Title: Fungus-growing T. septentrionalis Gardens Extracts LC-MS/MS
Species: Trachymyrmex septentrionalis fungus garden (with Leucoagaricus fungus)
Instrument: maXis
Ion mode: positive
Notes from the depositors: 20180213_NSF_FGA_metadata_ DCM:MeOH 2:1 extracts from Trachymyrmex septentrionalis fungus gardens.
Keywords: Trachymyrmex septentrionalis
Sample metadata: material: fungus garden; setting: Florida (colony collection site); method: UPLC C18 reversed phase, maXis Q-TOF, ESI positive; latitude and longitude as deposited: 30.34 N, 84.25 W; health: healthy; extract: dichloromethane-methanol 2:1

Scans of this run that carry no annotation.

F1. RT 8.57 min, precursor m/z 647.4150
mz 134.099 intens 7
mz 168.054 intens 9
mz 193.042 intens 7
mz 204.076 intens 6
mz 235.136 intens 24
mz 250.080 intens 5
mz 253.137 intens 6
mz 263.124 intens 16
mz 264.127 intens 6
mz 264.173 intens 8
mz 281.138 intens 24
mz 283.148 intens 6
mz 303.122 intens 8
mz 306.138 intens 6
mz 323.159 intens 7
mz 329.238 intens 6
mz 359.210 intens 9
mz 368.217 intens 6
mz 374.293 intens 6
mz 376.192 intens 6
mz 395.223 intens 6
mz 408.143 intens 6
mz 408.205 intens 8
mz 458.209 intens 6
mz 475.267 intens 7
mz 476.263 intens 10
mz 477.228 intens 8
mz 477.268 intens 6
mz 492.330 intens 9
mz 535.284 intens 18
mz 538.344 intens 8
mz 587.387 intens 14
mz 644.007 intens 6
mz 645.395 intens 6
mz 645.489 intens 67
mz 647.413 intens 100

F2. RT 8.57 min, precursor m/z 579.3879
mz 175.093 intens 10
mz 177.033 intens 7
mz 186.107 intens 8
mz 193.100 intens 8
mz 219.117 intens 7
mz 274.140 intens 6
mz 294.160 intens 9
mz 347.186 intens 7
mz 347.219 intens 5
mz 364.167 intens 5
mz 392.163 intens 5
mz 405.230 intens 6
mz 412.458 intens 7
mz 413.265 intens 10
mz 414.261 intens 11
mz 418.438 intens 10
mz 419.244 intens 8
mz 435.305 intens 9
mz 465.244 intens 9
mz 466.247 intens 6
mz 466.267 intens 8
mz 467.190 intens 9
mz 467.252 intens 45
mz 468.259 intens 7
mz 475.718 intens 7
mz 490.217 intens 6
mz 562.176 intens 5
mz 577.304 intens 8
mz 577.371 intens 33
mz 577.419 intens 6
mz 579.382 intens 100

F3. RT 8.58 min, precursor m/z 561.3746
mz 145.036 intens 9
mz 151.050 intens 8
mz 167.070 intens 16
mz 177.059 intens 11
mz 179.092 intens 11
mz 191.071 intens 6
mz 191.106 intens 10
mz 195.097 intens 7
mz 197.079 intens 18
mz 205.158 intens 14
mz 208.125 intens 8
mz 209.118 intens 8
mz 223.058 intens 7
mz 237.115 intens 48
mz 258.113 intens 9
mz 277.133 intens 5
mz 278.143 intens 6
mz 318.116 intens 8
mz 324.052 intens 7
mz 337.226 intens 7
mz 356.228 intens 6
mz 362.223 intens 7
mz 388.253 intens 6
mz 389.245 intens 9
mz 448.164 intens 10
mz 449.252 intens 11
mz 452.254 intens 5
mz 474.350 intens 8
mz 497.409 intens 6
mz 500.370 intens 8
mz 501.334 intens 9
mz 544.468 intens 9
mz 558.433 intens 15
mz 559.369 intens 16
mz 559.455 intens 13
mz 561.380 intens 100

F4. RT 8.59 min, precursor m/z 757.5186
mz 117.094 intens 2
mz 125.008 intens 2
mz 126.135 intens 3
mz 157.125 intens 2
mz 168.044 intens 3
mz 184.073 intens 100
mz 185.073 intens 3
mz 208.059 intens 2
mz 216.932 intens 3
mz 233.169 intens 2
mz 293.164 intens 3
mz 307.288 intens 2
mz 332.276 intens 3
mz 335.216 intens 2
mz 389.260 intens 3
mz 408.247 intens 2
mz 423.341 intens 6
mz 424.353 intens 2
mz 426.248 intens 3
mz 429.251 intens 2
mz 448.179 intens 2
mz 575.501 intens 7
mz 576.501 intens 2
mz 618.566 intens 3
mz 629.396 intens 2
mz 679.445 intens 2
mz 754.539 intens 3
mz 755.489 intens 2
mz 757.521 intens 38

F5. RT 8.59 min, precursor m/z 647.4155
mz 108.043 intens 17
mz 175.117 intens 12
mz 191.194 intens 14
mz 194.098 intens 10
mz 205.056 intens 11
mz 208.128 intens 11
mz 221.193 intens 10
mz 235.137 intens 13
mz 263.126 intens 36
mz 278.147 intens 12
mz 281.137 intens 20
mz 282.139 intens 11
mz 290.144 intens 15
mz 299.154 intens 12
mz 300.163 intens 10
mz 306.149 intens 15
mz 310.274 intens 14
mz 314.186 intens 10
mz 317.198 intens 12
mz 335.097 intens 14
mz 376.246 intens 10
mz 378.214 intens 13
mz 381.277 intens 15
mz 408.201 intens 12
mz 415.248 intens 13
mz 474.285 intens 13
mz 475.266 intens 16
mz 477.324 intens 10
mz 502.364 intens 16
mz 538.338 intens 22
mz 587.385 intens 25
mz 589.406 intens 10
mz 628.434 intens 13
mz 645.363 intens 11
mz 645.493 intens 31
mz 647.416 intens 100

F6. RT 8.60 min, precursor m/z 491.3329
mz 95.083 intens 10
mz 109.099 intens 14
mz 147.044 intens 12
mz 165.055 intens 12
mz 173.133 intens 13
mz 194.120 intens 8
mz 215.078 intens 9
mz 225.180 intens 7
mz 237.026 intens 10
mz 237.114 intens 11
mz 245.110 intens 7
mz 260.865 intens 8
mz 263.802 intens 7
mz 299.196 intens 9
mz 302.205 intens 9
mz 321.122 intens 8
mz 335.811 intens 12
mz 349.813 intens 9
mz 367.803 intens 8
mz 375.263 intens 12
mz 379.208 intens 58
mz 380.195 intens 6
mz 380.220 intens 21
mz 381.223 intens 6
mz 387.070 intens 9
mz 452.469 intens 7
mz 489.103 intens 7
mz 489.334 intens 9
mz 489.431 intens 11
mz 491.334 intens 100

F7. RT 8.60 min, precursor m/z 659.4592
mz 149.039 intens 5
mz 205.188 intens 6
mz 213.157 intens 5
mz 223.078 intens 5
mz 223.145 intens 12
mz 228.101 intens 5
mz 239.089 intens 18
mz 240.086 intens 5
mz 269.192 intens 6
mz 278.209 intens 5
mz 300.965 intens 4
mz 332.192 intens 5
mz 333.133 intens 9
mz 334.097 intens 5
mz 335.267 intens 5
mz 352.116 intens 5
mz 353.209 intens 8
mz 363.264 intens 7
mz 375.193 intens 4
mz 381.123 intens 5
mz 389.243 intens 7
mz 401.276 intens 6
mz 417.269 intens 10
mz 435.215 intens 7
mz 465.331 intens 19
mz 473.237 intens 5
mz 487.302 intens 6
mz 547.332 intens 15
mz 577.460 intens 9
mz 599.438 intens 19
mz 600.437 intens 14
mz 601.459 intens 5
mz 656.448 intens 5
mz 657.290 intens 5
mz 657.438 intens 30
mz 659.461 intens 100

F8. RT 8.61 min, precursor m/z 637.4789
mz 139.125 intens 10
mz 145.027 intens 15
mz 177.050 intens 22
mz 177.139 intens 10
mz 178.066 intens 14
mz 205.133 intens 17
mz 223.144 intens 93
mz 225.107 intens 11
mz 251.139 intens 71
mz 269.147 intens 74
mz 283.165 intens 17
mz 307.203 intens 13
mz 311.159 intens 100
mz 312.160 intens 20
mz 329.171 intens 16
mz 335.199 intens 24
mz 335.266 intens 10
mz 353.201 intens 32
mz 354.211 intens 26
mz 363.262 intens 39
mz 364.204 intens 9
mz 367.227 intens 10
mz 381.276 intens 79
mz 382.276 intens 11
mz 395.288 intens 14
mz 405.279 intens 10
mz 413.232 intens 18
mz 423.290 intens 35
mz 424.283 intens 31
mz 441.303 intens 20
mz 465.331 intens 32
mz 525.341 intens 12
mz 553.424 intens 41
mz 554.424 intens 11
mz 577.459 intens 29
mz 637.475 intens 23

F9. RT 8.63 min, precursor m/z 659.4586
mz 115.075 intens 14
mz 135.051 intens 7
mz 173.118 intens 9
mz 190.048 intens 8
mz 195.103 intens 26
mz 221.076 intens 14
mz 223.142 intens 15
mz 226.217 intens 8
mz 234.118 intens 7
mz 237.109 intens 10
mz 239.092 intens 31
mz 251.138 intens 16
mz 278.138 intens 6
mz 296.245 intens 7
mz 308.204 intens 8
mz 333.127 intens 11
mz 334.135 intens 12
mz 335.192 intens 9
mz 336.195 intens 7
mz 353.208 intens 21
mz 357.252 intens 8
mz 381.272 intens 25
mz 386.243 intens 7
mz 443.328 intens 8
mz 465.336 intens 13
mz 466.329 intens 8
mz 487.296 intens 9
mz 487.329 intens 10
mz 547.330 intens 15
mz 547.376 intens 6
mz 549.322 intens 8
mz 577.457 intens 30
mz 599.440 intens 49
mz 600.449 intens 9
mz 657.540 intens 10
mz 659.456 intens 100

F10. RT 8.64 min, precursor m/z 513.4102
mz 124.062 intens 3
mz 159.119 intens 5
mz 215.114 intens 3
mz 230.118 intens 5
mz 248.124 intens 3
mz 257.040 intens 4
mz 260.835 intens 4
mz 269.183 intens 2
mz 287.164 intens 4
mz 329.283 intens 3
mz 380.740 intens 3
mz 428.173 intens 3
mz 430.333 intens 4
mz 447.284 intens 3
mz 471.810 intens 2
mz 479.909 intens 1
mz 511.362 intens 2
mz 513.409 intens 100

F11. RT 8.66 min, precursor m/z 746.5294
mz 106.048 intens 6
mz 115.071 intens 7
mz 117.094 intens 9
mz 125.036 intens 7
mz 157.122 intens 6
mz 167.139 intens 7
mz 184.070 intens 27
mz 259.120 intens 7
mz 277.128 intens 6
mz 309.289 intens 6
mz 413.271 intens 6
mz 419.091 intens 7
mz 423.348 intens 9
mz 437.125 intens 16
mz 447.293 intens 9
mz 491.346 intens 9
mz 544.507 intens 6
mz 546.369 intens 6
mz 573.357 intens 6
mz 575.507 intens 16
mz 602.516 intens 12
mz 602.631 intens 8
mz 603.481 intens 6
mz 603.533 intens 100
mz 604.536 intens 73
mz 605.547 intens 53
mz 606.551 intens 25
mz 607.557 intens 7
mz 621.410 intens 7
mz 664.029 intens 7
mz 679.426 intens 8
mz 679.467 intens 7
mz 685.474 intens 16
mz 685.554 intens 6
mz 731.526 intens 7
mz 737.515 intens 10

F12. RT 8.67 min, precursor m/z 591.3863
mz 147.046 intens 25
mz 165.053 intens 13
mz 183.061 intens 13
mz 185.071 intens 12
mz 190.836 intens 14
mz 193.045 intens 14
mz 194.042 intens 14
mz 195.062 intens 13
mz 211.059 intens 60
mz 211.138 intens 13
mz 213.076 intens 62
mz 219.096 intens 14
mz 243.121 intens 14
mz 268.138 intens 13
mz 270.141 intens 12
mz 277.185 intens 14
mz 286.139 intens 17
mz 351.135 intens 18
mz 363.264 intens 14
mz 367.135 intens 14
mz 369.280 intens 18
mz 419.244 intens 21
mz 421.258 intens 25
mz 422.237 intens 12
mz 423.128 intens 14
mz 423.194 intens 20
mz 427.126 intens 13
mz 458.309 intens 15
mz 479.264 intens 53
mz 480.284 intens 13
mz 481.276 intens 37
mz 482.301 intens 19
mz 531.354 intens 15
mz 533.372 intens 21
mz 544.440 intens 14
mz 591.384 intens 100

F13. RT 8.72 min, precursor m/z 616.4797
mz 167.060 intens 35
mz 168.066 intens 21
mz 168.142 intens 12
mz 185.078 intens 44
mz 193.041 intens 27
mz 195.068 intens 31
mz 213.078 intens 79
mz 228.136 intens 31
mz 248.159 intens 23
mz 280.056 intens 21
mz 285.128 intens 25
mz 287.183 intens 37
mz 305.085 intens 31
mz 325.244 intens 24
mz 341.104 intens 25
mz 345.225 intens 37
mz 351.955 intens 23
mz 369.237 intens 22
mz 373.194 intens 15
mz 391.222 intens 17
mz 392.230 intens 47
mz 399.291 intens 27
mz 411.366 intens 14
mz 416.976 intens 25
mz 447.337 intens 20
mz 505.338 intens 15
mz 507.384 intens 23
mz 518.010 intens 19
mz 540.014 intens 100
mz 558.000 intens 46
mz 560.455 intens 32
mz 573.372 intens 28
mz 613.346 intens 17
mz 614.449 intens 22
mz 614.602 intens 23
mz 616.478 intens 99

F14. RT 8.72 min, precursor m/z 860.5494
mz 147.070 intens 6
mz 174.127 intens 6
mz 205.126 intens 10
mz 230.120 intens 6
mz 235.147 intens 5
mz 247.237 intens 6
mz 259.176 intens 6
mz 267.108 intens 5
mz 270.913 intens 5
mz 289.127 intens 5
mz 303.158 intens 6
mz 312.157 intens 8
mz 332.181 intens 6
mz 343.157 intens 7
mz 353.232 intens 7
mz 360.175 intens 7
mz 378.186 intens 6
mz 396.197 intens 6
mz 402.172 intens 5
mz 447.284 intens 6
mz 454.972 intens 6
mz 546.312 intens 5
mz 571.326 intens 5
mz 593.405 intens 7
mz 594.284 intens 6
mz 594.401 intens 6
mz 612.429 intens 7
mz 632.413 intens 6
mz 688.490 intens 5
mz 799.563 intens 6
mz 800.505 intens 11
mz 801.562 intens 12
mz 844.387 intens 6
mz 858.182 intens 8
mz 858.557 intens 8
mz 860.547 intens 100

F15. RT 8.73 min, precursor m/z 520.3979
mz 107.085 intens 3
mz 109.066 intens 3
mz 121.106 intens 2
mz 148.113 intens 2
mz 149.097 intens 13
mz 151.100 intens 2
mz 163.070 intens 2
mz 163.112 intens 5
mz 167.071 intens 2
mz 181.093 intens 3
mz 181.127 intens 3
mz 190.122 intens 10
mz 191.107 intens 33
mz 208.131 intens 5
mz 209.117 intens 12
mz 232.134 intens 18
mz 233.136 intens 5
mz 234.168 intens 3
mz 237.119 intens 5
mz 249.105 intens 3
mz 250.105 intens 5
mz 250.145 intens 100
mz 250.189 intens 2
mz 251.150 intens 18
mz 252.157 intens 5
mz 261.132 intens 2
mz 278.140 intens 12
mz 279.143 intens 2
mz 296.148 intens 24
mz 297.147 intens 3
mz 347.214 intens 3
mz 408.225 intens 3
mz 408.279 intens 11
mz 443.350 intens 2
mz 506.384 intens 2
mz 520.398 intens 34

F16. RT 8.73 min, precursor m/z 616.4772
mz 144.081 intens 18
mz 148.110 intens 22
mz 151.036 intens 21
mz 177.089 intens 22
mz 183.064 intens 24
mz 193.051 intens 23
mz 193.120 intens 16
mz 195.055 intens 19
mz 213.077 intens 30
mz 214.083 intens 26
mz 223.991 intens 23
mz 224.075 intens 17
mz 232.844 intens 16
mz 267.189 intens 15
mz 298.149 intens 17
mz 304.194 intens 29
mz 307.106 intens 16
mz 337.225 intens 22
mz 342.268 intens 18
mz 344.259 intens 24
mz 345.209 intens 26
mz 346.215 intens 19
mz 349.965 intens 22
mz 357.170 intens 18
mz 375.224 intens 39
mz 395.095 intens 20
mz 411.364 intens 20
mz 455.991 intens 22
mz 457.805 intens 17
mz 477.998 intens 26
mz 503.354 intens 15
mz 540.002 intens 27
mz 558.048 intens 26
mz 575.431 intens 15
mz 614.455 intens 34
mz 616.482 intens 100

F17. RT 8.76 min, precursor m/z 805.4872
mz 107.045 intens 5
mz 149.058 intens 6
mz 159.080 intens 7
mz 163.090 intens 4
mz 163.113 intens 51
mz 164.104 intens 8
mz 184.065 intens 8
mz 205.122 intens 7
mz 219.164 intens 4
mz 220.178 intens 5
mz 267.125 intens 6
mz 323.188 intens 14
mz 365.205 intens 5
mz 367.221 intens 4
mz 415.174 intens 100
mz 416.173 intens 21
mz 417.134 intens 4
mz 417.187 intens 7
mz 471.241 intens 69
mz 472.233 intens 22
mz 473.243 intens 5
mz 527.293 intens 72
mz 528.293 intens 30
mz 529.290 intens 5
mz 563.215 intens 18
mz 564.234 intens 6
mz 581.199 intens 4
mz 583.384 intens 4
mz 619.280 intens 16
mz 620.290 intens 7
mz 675.367 intens 7
mz 676.357 intens 6
mz 731.403 intens 13
mz 732.361 intens 4
mz 732.406 intens 6
mz 802.526 intens 5

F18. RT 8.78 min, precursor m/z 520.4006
mz 133.101 intens 2
mz 149.093 intens 9
mz 163.110 intens 4
mz 181.122 intens 3
mz 190.120 intens 9
mz 191.104 intens 22
mz 192.109 intens 4
mz 208.130 intens 7
mz 209.116 intens 8
mz 219.100 intens 4
mz 232.130 intens 18
mz 237.108 intens 2
mz 250.141 intens 100
mz 251.143 intens 17
mz 252.145 intens 3
mz 254.142 intens 2
mz 278.135 intens 22
mz 279.132 intens 3
mz 280.144 intens 2
mz 296.146 intens 27
mz 297.150 intens 3
mz 408.270 intens 14
mz 409.272 intens 3
mz 520.394 intens 21

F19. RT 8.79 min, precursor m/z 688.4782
mz 198.128 intens 2
mz 217.133 intens 3
mz 234.151 intens 6
mz 244.132 intens 5
mz 251.095 intens 21
mz 262.108 intens 3
mz 262.147 intens 5
mz 277.143 intens 2
mz 278.143 intens 4
mz 280.153 intens 4
mz 290.131 intens 7
mz 305.145 intens 4
mz 305.165 intens 3
mz 305.189 intens 3
mz 306.139 intens 2
mz 308.148 intens 13
mz 309.151 intens 4
mz 347.199 intens 3
mz 364.206 intens 3
mz 404.211 intens 6
mz 407.151 intens 2
mz 460.265 intens 5
mz 464.233 intens 3
mz 514.295 intens 2
mz 516.334 intens 13
mz 517.342 intens 4
mz 530.529 intens 4
mz 574.325 intens 6
mz 575.340 intens 3
mz 576.350 intens 6
mz 626.436 intens 4
mz 627.468 intens 2
mz 628.455 intens 22
mz 629.444 intens 10
mz 686.459 intens 18
mz 688.470 intens 100

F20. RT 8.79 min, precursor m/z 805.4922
mz 135.116 intens 9
mz 149.057 intens 8
mz 162.902 intens 9
mz 163.111 intens 14
mz 169.183 intens 7
mz 199.091 intens 8
mz 219.101 intens 12
mz 231.091 intens 10
mz 235.174 intens 7
mz 275.061 intens 7
mz 298.188 intens 10
mz 331.079 intens 9
mz 370.203 intens 9
mz 373.174 intens 8
mz 389.205 intens 11
mz 415.172 intens 100
mz 416.076 intens 8
mz 416.178 intens 9
mz 440.249 intens 7
mz 466.454 intens 8
mz 471.226 intens 58
mz 472.246 intens 16
mz 473.236 intens 11
mz 527.295 intens 76
mz 528.295 intens 31
mz 529.293 intens 9
mz 563.221 intens 28
mz 581.235 intens 12
mz 619.275 intens 17
mz 622.050 intens 9
mz 675.274 intens 8
mz 675.359 intens 16
mz 731.411 intens 11
mz 802.524 intens 9
mz 803.535 intens 14
mz 805.501 intens 9

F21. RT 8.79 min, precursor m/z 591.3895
mz 121.066 intens 9
mz 137.096 intens 12
mz 161.128 intens 14
mz 165.052 intens 12
mz 177.089 intens 21
mz 189.003 intens 9
mz 191.106 intens 11
mz 193.050 intens 8
mz 193.117 intens 14
mz 203.020 intens 8
mz 208.146 intens 8
mz 211.061 intens 34
mz 212.059 intens 12
mz 213.074 intens 13
mz 250.153 intens 19
mz 266.138 intens 9
mz 285.119 intens 8
mz 294.138 intens 14
mz 304.083 intens 10
mz 327.332 intens 9
mz 335.216 intens 14
mz 336.221 intens 15
mz 367.170 intens 9
mz 378.262 intens 12
mz 416.822 intens 8
mz 419.243 intens 20
mz 420.257 intens 11
mz 475.324 intens 10
mz 481.298 intens 11
mz 531.366 intens 67
mz 532.369 intens 12
mz 533.374 intens 14
mz 545.630 intens 9
mz 588.881 intens 10
mz 589.441 intens 13
mz 591.383 intens 100

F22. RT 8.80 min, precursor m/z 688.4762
mz 173.100 intens 2
mz 182.088 intens 2
mz 189.138 intens 3
mz 206.196 intens 2
mz 216.103 intens 3
mz 216.138 intens 6
mz 233.074 intens 2
mz 234.152 intens 4
mz 244.119 intens 2
mz 251.091 intens 9
mz 262.139 intens 8
mz 263.153 intens 2
mz 272.124 intens 5
mz 288.123 intens 3
mz 290.130 intens 6
mz 305.157 intens 2
mz 306.133 intens 3
mz 308.146 intens 19
mz 317.231 intens 2
mz 318.210 intens 3
mz 324.149 intens 2
mz 332.141 intens 2
mz 404.200 intens 3
mz 433.244 intens 2
mz 516.323 intens 16
mz 517.340 intens 4
mz 518.242 intens 2
mz 518.334 intens 3
mz 576.352 intens 13
mz 627.432 intens 2
mz 628.391 intens 2
mz 628.458 intens 22
mz 629.462 intens 12
mz 632.437 intens 2
mz 686.455 intens 7
mz 688.475 intens 100

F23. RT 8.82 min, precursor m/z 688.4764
mz 111.110 intens 2
mz 196.085 intens 2
mz 216.139 intens 2
mz 217.136 intens 2
mz 234.147 intens 4
mz 244.132 intens 4
mz 248.132 intens 4
mz 251.083 intens 4
mz 262.142 intens 8
mz 280.150 intens 3
mz 290.132 intens 3
mz 291.147 intens 2
mz 303.165 intens 2
mz 305.176 intens 2
mz 306.134 intens 3
mz 308.157 intens 11
mz 309.141 intens 2
mz 326.203 intens 2
mz 327.156 intens 2
mz 404.194 intens 2
mz 433.257 intens 3
mz 460.286 intens 2
mz 477.259 intens 2
mz 516.281 intens 4
mz 516.331 intens 14
mz 517.339 intens 6
mz 576.322 intens 2
mz 576.375 intens 7
mz 577.360 intens 3
mz 626.440 intens 4
mz 628.458 intens 19
mz 629.464 intens 16
mz 632.408 intens 2
mz 632.451 intens 5
mz 686.464 intens 10
mz 688.484 intens 100

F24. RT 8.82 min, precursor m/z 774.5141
mz 96.091 intens 8
mz 97.064 intens 8
mz 127.042 intens 7
mz 184.074 intens 65
mz 193.148 intens 7
mz 202.116 intens 6
mz 266.274 intens 7
mz 282.202 intens 7
mz 291.216 intens 7
mz 306.158 intens 6
mz 307.171 intens 6
mz 316.163 intens 6
mz 326.219 intens 6
mz 335.168 intens 7
mz 336.165 intens 13
mz 365.110 intens 8
mz 387.245 intens 7
mz 389.263 intens 8
mz 415.210 intens 7
mz 433.230 intens 7
mz 447.300 intens 7
mz 482.331 intens 7
mz 562.342 intens 6
mz 607.419 intens 8
mz 621.435 intens 7
mz 622.437 intens 8
mz 660.385 intens 7
mz 712.490 intens 8
mz 713.474 intens 6
mz 714.495 intens 37
mz 715.490 intens 19
mz 716.525 intens 12
mz 738.524 intens 7
mz 772.453 intens 19
mz 772.512 intens 12
mz 774.509 intens 100

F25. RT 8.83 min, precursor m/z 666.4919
mz 153.053 intens 5
mz 161.052 intens 4
mz 165.060 intens 5
mz 174.128 intens 6
mz 175.128 intens 5
mz 189.129 intens 4
mz 190.157 intens 7
mz 191.140 intens 6
mz 207.145 intens 4
mz 215.104 intens 5
mz 216.141 intens 23
mz 217.130 intens 8
mz 218.151 intens 10
mz 221.085 intens 6
mz 234.150 intens 16
mz 235.156 intens 6
mz 236.140 intens 4
mz 244.134 intens 47
mz 246.144 intens 8
mz 251.093 intens 6
mz 262.143 intens 57
mz 263.156 intens 8
mz 266.142 intens 7
mz 266.994 intens 5
mz 272.147 intens 5
mz 280.160 intens 26
mz 288.126 intens 23
mz 290.140 intens 26
mz 291.141 intens 14
mz 308.148 intens 100
mz 309.145 intens 14
mz 310.152 intens 5
mz 362.196 intens 7
mz 382.234 intens 6
mz 622.027 intens 21
mz 623.037 intens 4

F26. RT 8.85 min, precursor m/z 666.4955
mz 109.102 intens 5
mz 145.061 intens 4
mz 165.057 intens 5
mz 174.128 intens 10
mz 188.143 intens 9
mz 189.127 intens 9
mz 190.158 intens 4
mz 216.139 intens 17
mz 217.141 intens 5
mz 218.155 intens 14
mz 234.153 intens 18
mz 235.144 intens 6
mz 236.144 intens 4
mz 244.133 intens 30
mz 245.137 intens 9
mz 246.152 intens 6
mz 248.151 intens 6
mz 249.143 intens 4
mz 260.136 intens 6
mz 262.143 intens 40
mz 263.145 intens 9
mz 266.133 intens 9
mz 280.156 intens 28
mz 281.163 intens 11
mz 288.120 intens 13
mz 290.136 intens 35
mz 291.140 intens 7
mz 306.138 intens 7
mz 308.150 intens 100
mz 309.152 intens 23
mz 318.204 intens 6
mz 430.096 intens 5
mz 607.383 intens 5
mz 622.033 intens 18
mz 625.422 intens 4
mz 663.445 intens 5

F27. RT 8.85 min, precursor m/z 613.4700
mz 115.035 intens 7
mz 121.102 intens 7
mz 133.062 intens 9
mz 141.062 intens 10
mz 149.061 intens 43
mz 150.061 intens 8
mz 151.076 intens 32
mz 153.109 intens 7
mz 155.070 intens 18
mz 167.071 intens 21
mz 169.049 intens 45
mz 169.084 intens 14
mz 170.091 intens 7
mz 177.054 intens 12
mz 179.032 intens 23
mz 179.066 intens 20
mz 180.044 intens 7
mz 193.052 intens 17
mz 195.066 intens 83
mz 196.070 intens 8
mz 197.081 intens 47
mz 198.087 intens 9
mz 211.061 intens 8
mz 221.046 intens 100
mz 222.052 intens 9
mz 223.062 intens 86
mz 239.054 intens 80
mz 240.064 intens 8
mz 241.077 intens 47
mz 242.079 intens 17
mz 272.171 intens 12
mz 439.454 intens 8
mz 611.387 intens 14
mz 611.431 intens 13
mz 611.512 intens 7
mz 611.950 intens 16

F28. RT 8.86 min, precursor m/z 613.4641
mz 97.104 intens 11
mz 122.066 intens 13
mz 124.088 intens 16
mz 141.054 intens 11
mz 149.059 intens 76
mz 151.036 intens 23
mz 151.083 intens 39
mz 167.079 intens 14
mz 169.051 intens 53
mz 169.086 intens 19
mz 170.057 intens 16
mz 170.097 intens 11
mz 177.056 intens 31
mz 177.078 intens 11
mz 178.055 intens 16
mz 179.026 intens 24
mz 180.044 intens 11
mz 193.044 intens 29
mz 195.067 intens 83
mz 196.070 intens 11
mz 197.077 intens 28
mz 198.076 intens 14
mz 221.044 intens 100
mz 222.049 intens 10
mz 223.059 intens 38
mz 224.067 intens 12
mz 239.053 intens 98
mz 241.032 intens 12
mz 241.064 intens 56
mz 258.065 intens 10
mz 447.326 intens 9
mz 467.286 intens 9
mz 481.342 intens 10
mz 553.251 intens 9
mz 558.027 intens 16
mz 610.418 intens 10

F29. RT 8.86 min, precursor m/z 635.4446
mz 115.081 intens 7
mz 146.905 intens 5
mz 181.093 intens 6
mz 202.946 intens 3
mz 207.092 intens 5
mz 221.891 intens 3
mz 243.053 intens 6
mz 249.224 intens 7
mz 275.189 intens 6
mz 285.156 intens 6
mz 292.142 intens 4
mz 363.254 intens 8
mz 377.278 intens 7
mz 400.228 intens 4
mz 409.168 intens 10
mz 411.209 intens 7
mz 414.242 intens 7
mz 427.359 intens 3
mz 459.314 intens 3
mz 469.193 intens 5
mz 472.556 intens 7
mz 477.360 intens 4
mz 519.837 intens 5
mz 521.284 intens 14
mz 521.322 intens 52
mz 522.294 intens 10
mz 523.328 intens 31
mz 524.342 intens 15
mz 524.936 intens 3
mz 525.326 intens 3
mz 596.455 intens 4
mz 632.435 intens 6
mz 633.264 intens 9
mz 633.366 intens 4
mz 633.431 intens 100
mz 635.438 intens 75

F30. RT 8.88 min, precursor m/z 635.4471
mz 100.057 intens 7
mz 135.122 intens 9
mz 184.129 intens 6
mz 207.122 intens 6
mz 211.050 intens 11
mz 216.904 intens 8
mz 239.090 intens 5
mz 243.100 intens 7
mz 268.090 intens 9
mz 281.081 intens 9
mz 292.162 intens 7
mz 347.166 intens 6
mz 364.213 intens 7
mz 365.243 intens 7
mz 366.202 intens 7
mz 390.184 intens 7
mz 391.195 intens 11
mz 393.200 intens 6
mz 409.176 intens 13
mz 411.154 intens 6
mz 411.204 intens 11
mz 460.308 intens 8
mz 474.891 intens 8
mz 503.306 intens 5
mz 504.314 intens 9
mz 520.344 intens 7
mz 521.306 intens 48
mz 522.306 intens 10
mz 523.327 intens 18
mz 524.349 intens 11
mz 525.328 intens 6
mz 561.340 intens 7
mz 580.458 intens 6
mz 633.138 intens 7
mz 633.437 intens 65
mz 635.449 intens 100

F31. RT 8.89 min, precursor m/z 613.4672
mz 95.050 intens 13
mz 121.065 intens 19
mz 125.023 intens 15
mz 133.067 intens 14
mz 149.059 intens 15
mz 150.097 intens 20
mz 151.075 intens 36
mz 169.049 intens 15
mz 169.086 intens 30
mz 170.053 intens 31
mz 177.052 intens 17
mz 179.036 intens 14
mz 179.079 intens 12
mz 190.890 intens 14
mz 191.065 intens 15
mz 195.066 intens 67
mz 196.071 intens 19
mz 197.076 intens 58
mz 211.092 intens 13
mz 221.049 intens 41
mz 223.026 intens 14
mz 223.063 intens 68
mz 239.044 intens 28
mz 239.065 intens 25
mz 241.066 intens 100
mz 242.072 intens 37
mz 259.107 intens 24
mz 267.001 intens 13
mz 351.141 intens 14
mz 359.366 intens 12
mz 369.156 intens 16
mz 480.309 intens 31
mz 596.463 intens 12
mz 611.449 intens 15
mz 611.472 intens 15
mz 611.915 intens 15

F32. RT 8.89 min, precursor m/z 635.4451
mz 148.054 intens 15
mz 153.051 intens 14
mz 165.054 intens 9
mz 209.138 intens 11
mz 213.131 intens 17
mz 216.108 intens 10
mz 218.113 intens 11
mz 222.180 intens 11
mz 299.073 intens 10
mz 300.167 intens 12
mz 302.169 intens 14
mz 322.263 intens 10
mz 324.219 intens 10
mz 353.287 intens 13
mz 355.205 intens 12
mz 367.962 intens 8
mz 393.192 intens 10
mz 399.281 intens 11
mz 409.183 intens 8
mz 409.208 intens 18
mz 411.236 intens 14
mz 441.304 intens 8
mz 459.268 intens 13
mz 469.193 intens 14
mz 473.354 intens 10
mz 503.283 intens 18
mz 505.307 intens 17
mz 515.925 intens 12
mz 521.343 intens 17
mz 523.321 intens 34
mz 573.424 intens 10
mz 573.912 intens 10
mz 633.192 intens 9
mz 633.428 intens 36
mz 633.479 intens 15
mz 635.442 intens 100

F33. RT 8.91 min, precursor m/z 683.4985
mz 99.048 intens 21
mz 164.081 intens 13
mz 190.906 intens 16
mz 203.172 intens 16
mz 228.082 intens 20
mz 233.131 intens 12
mz 237.130 intens 14
mz 260.111 intens 15
mz 263.128 intens 12
mz 298.278 intens 13
mz 309.125 intens 15
mz 317.212 intens 20
mz 331.211 intens 13
mz 335.213 intens 13
mz 336.235 intens 16
mz 339.047 intens 14
mz 340.360 intens 32
mz 341.366 intens 16
mz 355.041 intens 16
mz 393.273 intens 13
mz 404.199 intens 17
mz 407.245 intens 15
mz 408.399 intens 17
mz 430.292 intens 51
mz 444.121 intens 14
mz 487.297 intens 16
mz 500.289 intens 13
mz 514.316 intens 13
mz 519.364 intens 100
mz 519.725 intens 14
mz 520.373 intens 15
mz 532.168 intens 15
mz 574.341 intens 13
mz 624.477 intens 13
mz 626.457 intens 30
mz 683.509 intens 55

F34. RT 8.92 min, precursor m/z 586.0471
mz 179.034 intens 17
mz 190.096 intens 10
mz 195.064 intens 11
mz 197.073 intens 7
mz 207.039 intens 11
mz 209.079 intens 9
mz 212.130 intens 11
mz 223.060 intens 9
mz 237.143 intens 12
mz 241.115 intens 13
mz 266.138 intens 8
mz 282.173 intens 10
mz 283.154 intens 7
mz 283.273 intens 8
mz 291.113 intens 14
mz 309.201 intens 10
mz 309.951 intens 12
mz 313.171 intens 10
mz 339.217 intens 13
mz 361.174 intens 11
mz 407.902 intens 12
mz 413.967 intens 11
mz 419.256 intens 8
mz 440.392 intens 9
mz 455.994 intens 7
mz 469.174 intens 7
mz 475.994 intens 26
mz 476.957 intens 8
mz 504.403 intens 7
mz 557.816 intens 13
mz 558.012 intens 91
mz 559.021 intens 8
mz 572.578 intens 8
mz 583.413 intens 12
mz 584.310 intens 12
mz 586.052 intens 100

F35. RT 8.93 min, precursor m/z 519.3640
mz 115.973 intens 6
mz 151.113 intens 7
mz 168.915 intens 9
mz 190.170 intens 8
mz 191.887 intens 4
mz 215.102 intens 8
mz 223.062 intens 7
mz 233.089 intens 10
mz 250.121 intens 7
mz 251.044 intens 26
mz 261.162 intens 6
mz 279.092 intens 7
mz 296.149 intens 4
mz 307.109 intens 26
mz 310.056 intens 4
mz 339.112 intens 4
mz 347.176 intens 5
mz 359.154 intens 5
mz 361.356 intens 6
mz 363.118 intens 11
mz 363.179 intens 10
mz 364.161 intens 13
mz 365.162 intens 9
mz 407.242 intens 53
mz 408.247 intens 12
mz 480.052 intens 3
mz 517.323 intens 10
mz 519.360 intens 100

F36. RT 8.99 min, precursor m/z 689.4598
mz 108.057 intens 10
mz 121.100 intens 6
mz 133.099 intens 7
mz 165.096 intens 4
mz 168.056 intens 5
mz 173.132 intens 5
mz 177.108 intens 4
mz 184.892 intens 8
mz 190.900 intens 5
mz 218.130 intens 6
mz 235.110 intens 5
mz 238.160 intens 6
mz 263.136 intens 4
mz 264.154 intens 6
mz 268.094 intens 6
mz 280.226 intens 5
mz 284.150 intens 4
mz 285.183 intens 5
mz 305.134 intens 5
mz 309.142 intens 17
mz 314.787 intens 4
mz 319.326 intens 5
mz 324.127 intens 7
mz 402.248 intens 5
mz 411.176 intens 5
mz 416.252 intens 5
mz 493.380 intens 4
mz 505.401 intens 5
mz 531.573 intens 5
mz 575.493 intens 8
mz 578.363 intens 5
mz 628.473 intens 5
mz 651.107 intens 7
mz 686.476 intens 5
mz 687.489 intens 4
mz 689.458 intens 100

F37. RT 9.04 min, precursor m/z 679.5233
mz 152.152 intens 9
mz 205.135 intens 12
mz 206.115 intens 13
mz 207.104 intens 8
mz 217.947 intens 12
mz 237.090 intens 9
mz 251.137 intens 16
mz 269.030 intens 8
mz 279.134 intens 66
mz 280.137 intens 15
mz 283.095 intens 7
mz 335.194 intens 14
mz 336.195 intens 13
mz 353.229 intens 8
mz 371.226 intens 7
mz 373.998 intens 8
mz 391.256 intens 100
mz 392.266 intens 36
mz 407.284 intens 8
mz 409.266 intens 23
mz 410.272 intens 11
mz 465.333 intens 25
mz 483.334 intens 18
mz 493.321 intens 16
mz 507.354 intens 10
mz 510.355 intens 9
mz 521.346 intens 9
mz 521.402 intens 28
mz 522.402 intens 17
mz 567.399 intens 15
mz 578.464 intens 13
mz 595.449 intens 10
mz 595.484 intens 12
mz 623.425 intens 9
mz 677.494 intens 10
mz 679.521 intens 29

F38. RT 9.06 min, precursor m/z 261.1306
mz 120.076 intens 12
mz 135.090 intens 14
mz 159.090 intens 13
mz 186.056 intens 16
mz 186.090 intens 15
mz 190.132 intens 19
mz 203.048 intens 5
mz 214.110 intens 6
mz 227.069 intens 19
mz 246.220 intens 16
mz 261.133 intens 100

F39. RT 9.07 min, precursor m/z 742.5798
mz 109.100 intens 10
mz 147.065 intens 19
mz 148.058 intens 11
mz 149.045 intens 55
mz 149.128 intens 11
mz 167.058 intens 14
mz 168.045 intens 11
mz 221.082 intens 17
mz 259.238 intens 18
mz 262.252 intens 23
mz 263.083 intens 10
mz 276.269 intens 100
mz 281.049 intens 68
mz 282.053 intens 36
mz 283.044 intens 22
mz 286.270 intens 13
mz 294.277 intens 23
mz 299.058 intens 55
mz 300.063 intens 12
mz 301.062 intens 32
mz 326.973 intens 15
mz 341.023 intens 28
mz 342.013 intens 29
mz 344.971 intens 34
mz 355.072 intens 32
mz 358.081 intens 10
mz 359.026 intens 30
mz 360.039 intens 11
mz 364.313 intens 13
mz 415.038 intens 19
mz 429.093 intens 25
mz 544.504 intens 16
mz 575.505 intens 10
mz 603.526 intens 48
mz 604.556 intens 11
mz 605.555 intens 20

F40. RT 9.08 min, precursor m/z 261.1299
mz 202.123 intens 8
mz 227.869 intens 6
mz 259.122 intens 18
mz 261.131 intens 100
